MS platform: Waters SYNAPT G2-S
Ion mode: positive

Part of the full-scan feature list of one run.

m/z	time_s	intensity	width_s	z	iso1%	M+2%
385.147	371	2.6e3	32	-	-	-
499.215	371	2.6e3	29	-	-	-
129.069	371	2.2e3	78	-	-	-
121.065	371	1.9e3	58	-	-	-
118.066	371	1.9e3	78	-	-	-
225.164	371	1.9e3	41	-	-	-
412.166	371	1.6e3	49	-	-	-
223.131	371	1.5e3	25	-	-	-
383.204	371	1.3e3	29	-	-	-
153.069	371	1.2e3	29	-	-	-
199.112	371	8.4e2	32	-	-	-
181.072	371	7.9e2	49	-	-	-
334.200	375	3.1e3	24	-	-	-
263.126	375	3.0e3	41	-	-	-
215.143	375	2.8e3	29	-	-	-
139.112	375	2.6e3	12	-	-	-
117.070	375	1.9e3	41	-	-	-
537.266	375	1.4e3	32	-	-	-
377.158	375	8.2e2	41	-	-	-
221.154	378	2.8e3	66	-	-	-
393.224	378	2.8e3	65	-	-	-
205.159	378	2.8e3	29	-	-	-
217.032	378	2.5e3	37	-	-	-
251.179	378	2.3e3	37	-	-	-
157.102	378	2.0e3	75	-	-	-
379.210	378	1.8e3	37	-	-	-
237.111	378	1.7e3	63	-	-	-
155.086	378	1.6e3	49	-	-	-
141.070	378	1.6e3	78	-	-	-
227.179	378	1.5e3	61	-	-	-
211.148	378	1.3e3	41	-	-	-
397.148	378	1.2e3	25	-	-	-
179.107	378	1.1e3	54	-	-	-
281.173	383	3.1e3	25	-	-	-
167.107	383	3.1e3	37	-	-	-
273.221	383	2.0e3	37	-	-	-
171.117	383	2.0e3	90	-	-	-
281.136	383	1.8e3	46	-	-	-
203.143	383	1.8e3	63	-	-	-
185.133	383	1.8e3	71	-	-	-
495.220	383	1.6e3	29	-	-	-
165.070	383	1.6e3	41	-	-	-
197.133	383	1.5e3	66	-	-	-
232.997	383	1.3e3	51	-	-	-
239.164	383	1.3e3	75	-	-	-
251.163	383	1.1e3	58	-	-	-
152.062	383	1.1e3	49	-	-	-
123.044	383	8.0e2	32	-	-	-
229.142	387	2.7e3	46	-	-	-
469.240	387	2.5e3	25	-	-	-
293.172	387	2.5e3	41	-	-	-
109.102	387	2.1e3	79	-	-	-
529.259	392	3.0e3	41	-	-	-
381.189	392	2.9e3	29	-	-	-
247.169	392	2.6e3	61	-	-	-
275.200	392	2.3e3	58	-	-	-
353.157	392	2.1e3	34	-	-	-
399.199	392	2.0e3	41	-	-	-
473.176	392	1.9e3	53	-	-	-
397.184	392	1.9e3	33	-	-	-
197.081	392	1.8e3	20	-	-	-
451.158	392	1.7e3	49	-	-	-
307.152	392	1.7e3	78	-	-	-
273.185	392	1.6e3	49	-	-	-
291.195	392	1.4e3	46	-	-	-
191.143	392	1.3e3	63	-	-	-
479.187	392	1.3e3	51	-	-	-
551.245	392	8.9e2	66	-	-	-
259.168	395	3.1e3	12	-	-	-
337.162	395	3.0e3	17	-	-	-
173.133	395	3.0e3	78	-	-	-
231.137	395	2.8e3	29	-	-	-
533.234	395	2.7e3	42	-	-	-
219.138	395	2.0e3	82	-	-	-
425.178	395	2.0e3	29	-	-	-
189.128	395	1.9e3	71	-	-	-
349.198	395	1.9e3	51	-	-	-
173.096	395	1.7e3	53	-	-	-
163.112	395	1.7e3	37	-	-	-
338.140	395	1.6e3	24	-	-	-
379.173	395	1.6e3	49	-	-	-
229.159	395	1.3e3	78	-	-	-
302.141	395	1.3e3	20	-	-	-
351.178	395	1.3e3	49	-	-	-
351.214	395	1.3e3	54	-	-	-
423.200	395	1.2e3	66	-	-	-
361.162	395	1.1e3	29	-	-	-
243.137	395	9.3e2	29	-	-	-
339.177	400	2.8e3	16	-	-	-
265.141	400	2.4e3	17	-	-	-
433.182	400	2.4e3	34	-	-	-
172.976	400	2.0e3	83	-	-	-
305.136	400	1.8e3	20	-	-	-
245.153	400	1.7e3	54	-	-	-
177.091	400	1.7e3	58	-	-	-
382.259	400	1.6e3	25	-	-	-
175.148	400	1.5e3	90	-	-	-
277.216	400	1.4e3	66	-	-	-
277.178	400	1.4e3	25	-	-	-
509.234	400	1.3e3	41	-	-	-
249.148	400	1.3e3	71	-	-	-
389.193	400	1.2e3	46	-	-	-
345.165	400	1.1e3	46	-	-	-
531.218	400	1.1e3	54	-	-	-
335.183	400	1.0e3	54	-	-	-
333.167	400	8.2e2	46	-	-	-
446.289	404	3.0e3	25	-	-	-
263.163	404	2.9e3	34	-	-	-
275.163	404	2.8e3	24	-	-	-
481.204	404	2.3e3	42	-	-	-
377.229	404	2.3e3	58	-	-	-
215.106	404	2.1e3	53	-	-	-
367.174	404	1.8e3	25	-	-	-
349.162	404	1.8e3	42	-	-	-
303.157	404	1.7e3	66	-	-	-
375.214	404	1.7e3	53	-	-	-
299.237	404	1.6e3	58	-	-	-
393.191	404	1.5e3	53	-	-	-
333.205	404	1.5e3	37	-	-	-
367.209	404	1.1e3	70	-	-	-
319.151	407	3.1e3	16	-	-	-
289.179	407	3.0e3	29	-	-	-
483.219	407	2.9e3	53	-	-	-
315.195	407	2.5e3	37	-	-	-
289.141	407	2.3e3	33	-	-	-
307.189	407	2.3e3	29	-	-	-
193.122	407	2.3e3	25	-	-	-
175.112	407	2.2e3	66	-	-	-
271.169	407	1.9e3	34	-	-	-
360.218	407	1.9e3	32	-	-	-
261.185	407	1.6e3	54	-	-	-
291.157	407	1.6e3	71	-	-	-
287.163	407	1.4e3	41	-	-	-
429.241	407	1.4e3	57	-	-	-
407.203	407	1.3e3	70	-	-	-
207.138	407	1.3e3	70	-	-	-
195.138	407	1.1e3	86	-	-	-
359.219	407	1.1e3	29	-	-	-
589.297	412	2.7e3	36	-	-	-
177.128	412	2.0e3	37	-	-	-
363.178	412	1.6e3	70	-	-	-
289.215	412	1.0e3	41	-	-	-
425.214	416	3.1e3	22	-	-	-
465.210	416	3.0e3	24	-	-	-
325.198	416	2.9e3	46	-	-	-
179.144	416	2.9e3	17	-	-	-
183.118	416	2.8e3	29	-	-	-
507.215	416	2.7e3	20	-	-	-
347.183	416	2.4e3	49	-	-	-
251.200	416	2.3e3	24	-	-	-
309.204	416	2.2e3	12	-	-	-
319.189	416	1.9e3	17	-	-	-
309.167	416	1.8e3	61	-	-	-
427.233	416	1.5e3	17	-	-	-
375.178	416	1.5e3	42	-	-	-
257.226	416	1.5e3	17	-	-	-
435.234	416	9.7e2	20	-	-	-
337.199	416	9.5e2	70	-	-	-
363.214	416	9.3e2	41	-	-	-
469.203	416	7.5e2	32	-	-	-
137.097	416	7.0e2	32	-	-	-
149.133	421	2.5e3	34	-	-	-
537.266	421	1.7e3	34	-	-	-
203.107	421	1.7e3	37	-	-	-
493.241	421	1.2e3	29	-	-	-
413.265	424	3.1e3	138	1	31	-
261.147	424	3.1e3	17	-	-	-
223.133	424	2.9e3	29	-	-	-
213.146	424	2.3e3	32	-	-	-
382.258	424	2.0e3	20	-	-	-
141.019	424	1.5e3	87	-	-	-
265.143	424	1.1e3	24	-	-	-
517.240	429	3.1e3	15	-	-	-
324.120	429	1.1e3	20	-	-	-
247.131	429	8.7e2	40	-	-	-
491.225	429	5.3e2	37	-	-	-
321.257	433	2.8e3	32	-	-	-
163.149	433	2.4e3	20	-	-	-
327.159	433	1.3e3	32	-	-	-
252.159	433	1.1e3	28	-	-	-
371.182	433	5.5e2	20	-	-	-
467.224	436	2.1e3	37	-	-	-
459.195	436	1.6e3	49	-	-	-
191.179	436	1.4e3	24	-	-	-
301.140	436	6.1e2	28	-	-	-
126.972	436	5.8e2	28	-	-	-
321.206	436	5.6e2	28	-	-	-
469.241	441	1.9e3	25	-	-	-
279.195	441	8.4e2	28	-	-	-
366.265	441	7.7e2	13	-	-	-
533.309	441	6.6e2	24	-	-	-
182.962	441	3.6e2	61	-	-	-
495.257	444	1.4e3	37	-	-	-
165.055	444	1.3e3	20	-	-	-
515.221	444	1.1e3	21	-	-	-
383.168	444	1.1e3	20	-	-	-
371.166	444	9.3e2	28	-	-	-
486.267	444	6.3e2	25	-	-	-
277.179	444	3.2e2	44	-	-	-
519.255	449	2.7e3	21	-	-	-
